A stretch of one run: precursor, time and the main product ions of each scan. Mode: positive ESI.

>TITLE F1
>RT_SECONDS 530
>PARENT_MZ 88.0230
MZ | Relative intensity
--- | ---
54.9850 | 297
55.9337 | 218
55.9794 | 258
60.0024 | 281
60.9870 | 531
64.9548 | 297
68.0494 | 304
70.0645 | 913
71.0493 | 312
72.9368 | 999
74.0072 | 343
78.9978 | 312
79.9426 | 289
81.9386 | 382
82.9815 | 242
86.0605 | 828
86.0954 | 336
$$$$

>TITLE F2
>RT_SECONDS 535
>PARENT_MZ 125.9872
MZ | Relative intensity
--- | ---
65.0381 | 24
78.0337 | 62
79.0540 | 111
80.0496 | 91
81.0323 | 21
81.0582 | 64
81.0706 | 27
84.9597 | 999
86.9922 | 38
96.0445 | 49
96.0809 | 287
97.0829 | 28
98.9766 | 28
102.9697 | 39
110.9752 | 21
124.0383 | 70
124.0756 | 223
$$$$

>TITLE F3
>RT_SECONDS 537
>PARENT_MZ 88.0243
MZ | Relative intensity
--- | ---
56.9650 | 143
58.0649 | 165
60.9870 | 113
65.0391 | 184
65.9656 | 165
68.0490 | 282
68.0986 | 94
69.0575 | 143
70.0648 | 999
71.9417 | 124
72.9368 | 811
81.9375 | 488
86.0600 | 154
$$$$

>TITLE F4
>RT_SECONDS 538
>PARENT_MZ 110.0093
MZ | Relative intensity
--- | ---
55.9818 | 219
56.9647 | 205
65.0379 | 71
66.0182 | 66
67.0414 | 196
68.9816 | 691
71.9397 | 113
72.9361 | 252
77.9426 | 69
78.9969 | 121
80.0496 | 71
81.9362 | 88
82.0657 | 257
84.9604 | 72
86.9926 | 412
87.0041 | 81
88.9903 | 124
90.9479 | 196
92.0490 | 112
93.0352 | 149
93.0565 | 79
96.9885 | 222
96.9988 | 101
97.9910 | 72
97.9990 | 74
99.9481 | 999
105.0038 | 163
106.9639 | 79
$$$$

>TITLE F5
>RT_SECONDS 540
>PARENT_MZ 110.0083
MZ | Relative intensity
--- | ---
55.9337 | 100
56.9642 | 403
67.0419 | 343
68.9821 | 742
69.9839 | 320
72.9371 | 619
77.9979 | 121
79.0182 | 127
81.0693 | 104
82.0139 | 102
82.0655 | 413
82.9809 | 236
83.9754 | 197
86.9929 | 753
87.0033 | 111
87.9922 | 104
87.9968 | 116
88.9898 | 179
90.9475 | 339
92.0490 | 190
95.0353 | 109
96.9907 | 260
97.9528 | 248
99.9481 | 999
99.9715 | 206
100.9493 | 151
105.0042 | 160
108.0079 | 109
$$$$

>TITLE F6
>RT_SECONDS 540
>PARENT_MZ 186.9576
MZ | Relative intensity
--- | ---
55.9349 | 484
70.0647 | 257
72.9360 | 96
74.9525 | 148
84.9599 | 999
86.0962 | 186
90.9478 | 205
95.0857 | 163
97.9695 | 176
98.9743 | 131
99.9704 | 203
109.1003 | 156
112.9906 | 146
113.9648 | 124
114.9711 | 306
115.9813 | 124
116.9739 | 126
118.9428 | 635
121.9669 | 145
123.0807 | 130
128.9387 | 344
128.9518 | 120
131.9755 | 148
135.9483 | 137
141.9593 | 130
142.1234 | 315
144.1375 | 165
145.9298 | 233
$$$$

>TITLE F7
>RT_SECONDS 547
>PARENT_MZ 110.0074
MZ | Relative intensity
--- | ---
55.9345 | 177
56.9653 | 379
65.0390 | 225
65.9652 | 100
68.9822 | 999
69.9819 | 138
70.0643 | 132
70.9795 | 290
71.9298 | 211
72.9371 | 549
81.9369 | 375
82.0129 | 122
82.0657 | 129
82.9803 | 132
86.9925 | 670
87.0038 | 386
87.9944 | 155
90.9479 | 254
92.0492 | 109
94.0294 | 205
96.0302 | 88
96.9877 | 129
97.9829 | 104
97.9911 | 98
98.9858 | 166
99.9485 | 819
105.0049 | 123
106.9631 | 109
$$$$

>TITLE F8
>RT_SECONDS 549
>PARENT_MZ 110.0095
MZ | Relative intensity
--- | ---
55.9810 | 134
57.9356 | 114
60.9867 | 355
64.9686 | 111
65.0386 | 181
66.0188 | 160
67.0414 | 162
68.0104 | 116
68.9822 | 661
69.9842 | 248
72.9375 | 443
78.9846 | 114
80.0501 | 104
80.0625 | 102
82.0135 | 211
82.0657 | 489
84.0632 | 146
86.9733 | 107
86.9928 | 807
87.9932 | 174
90.9472 | 324
91.0540 | 137
92.0494 | 176
95.9545 | 109
96.0098 | 181
96.9883 | 294
99.9484 | 999
105.0025 | 107
$$$$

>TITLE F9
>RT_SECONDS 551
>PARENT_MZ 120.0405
MZ | Relative intensity
--- | ---
65.0386 | 706
66.0414 | 51
72.0810 | 62
78.9848 | 267
92.0495 | 999
93.0529 | 68
96.9951 | 107
105.0445 | 29
$$$$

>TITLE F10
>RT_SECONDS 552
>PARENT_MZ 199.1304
MZ | Relative intensity
--- | ---
68.9817 | 126
70.0643 | 115
72.0810 | 122
72.9859 | 96
74.9319 | 98
82.0134 | 120
84.9595 | 324
90.9468 | 131
91.0554 | 149
106.9917 | 411
113.9853 | 127
114.9712 | 999
115.9776 | 94
116.9765 | 254
117.9339 | 134
124.9664 | 184
125.0024 | 149
128.0205 | 125
128.9510 | 121
135.9449 | 238
140.9597 | 218
145.9419 | 115
158.0036 | 129
158.9712 | 388
174.9728 | 175
176.9805 | 657
194.9908 | 161
197.0696 | 176
$$$$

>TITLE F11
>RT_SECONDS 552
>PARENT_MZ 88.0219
MZ | Relative intensity
--- | ---
54.9849 | 105
55.9345 | 170
55.9800 | 191
56.9651 | 115
57.9343 | 94
60.9859 | 184
63.0226 | 115
64.9543 | 110
68.0501 | 194
70.0652 | 999
71.0484 | 76
72.9368 | 800
78.9848 | 87
81.9379 | 239
86.0616 | 110
$$$$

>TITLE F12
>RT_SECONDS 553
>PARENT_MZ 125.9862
MZ | Relative intensity
--- | ---
56.9649 | 43
64.9776 | 20
67.0539 | 25
68.0499 | 34
69.0698 | 27
78.0339 | 52
79.0545 | 80
80.0500 | 72
81.0571 | 40
82.0651 | 38
84.9596 | 999
85.9631 | 21
96.0453 | 45
96.0808 | 302
98.9756 | 26
102.9695 | 23
110.9752 | 32
124.0158 | 25
124.0393 | 44
124.0758 | 248
$$$$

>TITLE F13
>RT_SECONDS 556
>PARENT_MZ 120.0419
MZ | Relative intensity
--- | ---
65.0386 | 854
66.0418 | 59
72.0814 | 34
78.9846 | 307
79.9840 | 23
80.9931 | 21
92.0496 | 999
93.0530 | 51
96.9957 | 101
110.0601 | 30
120.0448 | 195
$$$$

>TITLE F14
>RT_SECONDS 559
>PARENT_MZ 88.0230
MZ | Relative intensity
--- | ---
55.9342 | 437
56.9647 | 96
58.0125 | 178
60.9871 | 128
65.0390 | 284
70.0651 | 999
71.0674 | 174
71.9403 | 89
72.9376 | 711
82.9810 | 452
84.9607 | 117
86.0619 | 188
88.0220 | 121
$$$$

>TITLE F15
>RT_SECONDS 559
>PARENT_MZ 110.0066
MZ | Relative intensity
--- | ---
55.9812 | 197
56.9647 | 210
67.0536 | 94
67.9368 | 82
68.9819 | 999
69.9831 | 101
71.9297 | 83
72.9372 | 300
73.0472 | 75
77.9992 | 107
80.0494 | 201
81.9371 | 128
84.9605 | 97
86.9931 | 301
87.0038 | 129
87.9922 | 72
90.9485 | 155
91.0542 | 91
93.0470 | 100
94.0294 | 111
96.9883 | 243
97.0101 | 70
97.9529 | 103
97.9871 | 118
99.9484 | 741
100.0247 | 96
100.9442 | 139
105.0023 | 100
$$$$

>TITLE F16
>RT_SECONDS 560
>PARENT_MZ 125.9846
MZ | Relative intensity
--- | ---
56.9642 | 60
64.9772 | 38
67.0536 | 26
68.0496 | 23
69.0696 | 23
78.0342 | 27
79.0549 | 59
80.0499 | 107
81.0573 | 76
82.0511 | 22
82.9807 | 52
84.9597 | 999
85.9629 | 30
94.0656 | 40
96.0448 | 43
96.0811 | 345
97.0850 | 27
102.9705 | 30
110.9745 | 23
124.0389 | 71
124.0760 | 278
$$$$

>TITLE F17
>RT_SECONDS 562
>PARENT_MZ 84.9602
MZ | Relative intensity
--- | ---
56.9650 | 235
60.9869 | 151
62.9840 | 378
67.0387 | 167
70.0642 | 131
78.9981 | 155
80.9927 | 466
82.0128 | 111
83.0604 | 251
84.9594 | 999
$$$$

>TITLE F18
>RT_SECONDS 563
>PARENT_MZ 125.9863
MZ | Relative intensity
--- | ---
55.9334 | 27
56.9645 | 72
67.0534 | 29
69.0703 | 35
76.0401 | 28
78.0329 | 35
79.0544 | 48
80.0493 | 150
81.0569 | 62
82.0147 | 21
82.0648 | 37
84.9600 | 999
86.9933 | 21
88.9814 | 22
94.0642 | 21
96.0466 | 21
96.0804 | 371
97.0759 | 21
97.0844 | 35
102.9715 | 72
105.0459 | 30
116.9320 | 33
124.0146 | 23
124.0400 | 88
124.0754 | 284
$$$$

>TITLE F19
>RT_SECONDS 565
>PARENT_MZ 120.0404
MZ | Relative intensity
--- | ---
56.9641 | 29
65.0383 | 743
66.0419 | 37
72.0810 | 83
78.9847 | 331
79.9842 | 33
92.0495 | 999
93.0527 | 52
96.9950 | 134
106.0653 | 22
110.0605 | 45
$$$$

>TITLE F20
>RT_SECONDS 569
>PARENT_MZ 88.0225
MZ | Relative intensity
--- | ---
55.9346 | 295
55.9796 | 147
56.9646 | 475
58.9169 | 102
60.9569 | 216
70.0648 | 999
71.0613 | 128
71.9407 | 102
72.0805 | 138
72.9369 | 491
73.9388 | 118
78.9877 | 95
79.0543 | 82
81.9383 | 213
82.9817 | 111
84.9457 | 118
86.0603 | 452
$$$$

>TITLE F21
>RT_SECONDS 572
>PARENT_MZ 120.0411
MZ | Relative intensity
--- | ---
65.0386 | 800
66.0408 | 47
72.0805 | 51
78.9848 | 373
79.9835 | 27
92.0495 | 999
93.0524 | 75
96.9952 | 118
110.0611 | 23
120.0441 | 128
$$$$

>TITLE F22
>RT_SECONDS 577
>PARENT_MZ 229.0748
MZ | Relative intensity
--- | ---
55.9342 | 193
69.0696 | 105
71.9289 | 208
84.9598 | 999
85.1022 | 108
88.0747 | 138
88.9530 | 139
91.0541 | 123
95.0843 | 160
97.9698 | 171
101.9399 | 144
109.1015 | 253
114.9717 | 383
115.0053 | 122
118.9432 | 243
119.9501 | 571
133.0182 | 108
135.9455 | 302
136.9545 | 242
145.9293 | 351
151.0354 | 144
153.0434 | 118
163.9401 | 398
181.9521 | 189
184.1021 | 209
192.0448 | 116
219.0911 | 154
229.0728 | 131
$$$$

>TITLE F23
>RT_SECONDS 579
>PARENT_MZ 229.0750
MZ | Relative intensity
--- | ---
56.9650 | 254
73.9446 | 118
84.9596 | 999
91.9557 | 109
95.0853 | 165
97.9688 | 212
99.9693 | 104
101.9399 | 103
109.1005 | 185
112.9916 | 96
113.9659 | 98
114.9715 | 476
118.9437 | 104
119.9522 | 219
122.0191 | 145
124.9674 | 177
128.9397 | 98
128.9519 | 149
136.9523 | 106
145.9294 | 285
153.9592 | 98
163.9393 | 517
176.9784 | 128
183.0777 | 191
184.0981 | 190
201.0046 | 96
221.0489 | 117
229.0755 | 129
$$$$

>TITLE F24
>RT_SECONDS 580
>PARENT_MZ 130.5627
MZ | Relative intensity
--- | ---
56.9650 | 523
60.9864 | 301
62.9821 | 310
69.0699 | 177
78.9976 | 547
80.9926 | 999
82.9804 | 144
84.0821 | 155
84.9596 | 145
86.0968 | 215
88.0134 | 591
88.9820 | 147
88.9921 | 150
90.9024 | 173
90.9885 | 381
91.0562 | 108
96.9951 | 102
97.0070 | 235
99.0034 | 588
104.0087 | 166
106.9928 | 110
108.9880 | 635
109.1022 | 108
116.9308 | 151
118.9828 | 155
118.9942 | 126
122.0194 | 685
126.9985 | 174
$$$$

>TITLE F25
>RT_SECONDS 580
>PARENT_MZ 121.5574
MZ | Relative intensity
--- | ---
65.0384 | 823
66.0423 | 44
69.0700 | 44
78.9846 | 396
79.0543 | 34
80.0499 | 41
81.0577 | 28
84.9596 | 44
92.0497 | 999
93.0536 | 56
96.0448 | 24
96.0810 | 129
96.9952 | 155
110.0614 | 50
120.0450 | 135
$$$$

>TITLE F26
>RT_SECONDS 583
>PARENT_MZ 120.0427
MZ | Relative intensity
--- | ---
65.0387 | 933
66.0428 | 42
72.0808 | 84
78.9846 | 304
79.9842 | 33
90.9877 | 21
92.0495 | 999
96.9953 | 173
120.0448 | 110
$$$$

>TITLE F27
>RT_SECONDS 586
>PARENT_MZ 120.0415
MZ | Relative intensity
--- | ---
65.0386 | 741
66.0417 | 85
72.0809 | 53
78.9846 | 212
92.0493 | 999
93.0527 | 66
96.9958 | 85
110.0611 | 24
120.0449 | 109
$$$$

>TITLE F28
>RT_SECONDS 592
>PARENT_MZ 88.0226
MZ | Relative intensity
--- | ---
55.9356 | 142
55.9821 | 91
56.9647 | 618
57.9341 | 102
65.9643 | 108
66.9371 | 136
68.0506 | 184
70.0647 | 999
72.9372 | 485
81.9374 | 96
82.9805 | 338
86.0589 | 102
86.0959 | 105
88.0239 | 235
$$$$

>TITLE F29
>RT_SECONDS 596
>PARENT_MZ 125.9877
MZ | Relative intensity
--- | ---
56.9650 | 44
68.0491 | 23
68.9822 | 22
69.0704 | 83
78.0338 | 46
78.9970 | 28
79.0541 | 56
80.0497 | 87
81.0706 | 36
82.0279 | 41
82.9833 | 23
84.9598 | 999
86.9926 | 21
96.0451 | 41
96.0808 | 289
97.0841 | 40
100.0246 | 36
100.9982 | 23
102.9704 | 46
124.0390 | 53
124.0760 | 326
$$$$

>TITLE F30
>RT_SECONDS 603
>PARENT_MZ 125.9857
MZ | Relative intensity
--- | ---
55.9339 | 29
69.0705 | 58
79.0542 | 57
80.0489 | 39
81.0341 | 21
81.0584 | 42
81.0691 | 29
82.0278 | 25
82.0644 | 70
84.9599 | 999
85.9625 | 32
86.0597 | 34
86.9625 | 22
91.0539 | 32
96.0448 | 24
96.0807 | 314
98.9764 | 29
102.9706 | 56
110.9761 | 29
124.0394 | 53
124.0766 | 242
$$$$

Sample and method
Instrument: maXis
Study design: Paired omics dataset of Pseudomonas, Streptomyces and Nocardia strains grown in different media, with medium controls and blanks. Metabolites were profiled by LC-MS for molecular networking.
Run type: blank
Study: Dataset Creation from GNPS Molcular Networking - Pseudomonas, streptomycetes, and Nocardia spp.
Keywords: paired omics, Pseudomonas, Nocardia, Streptomycetes
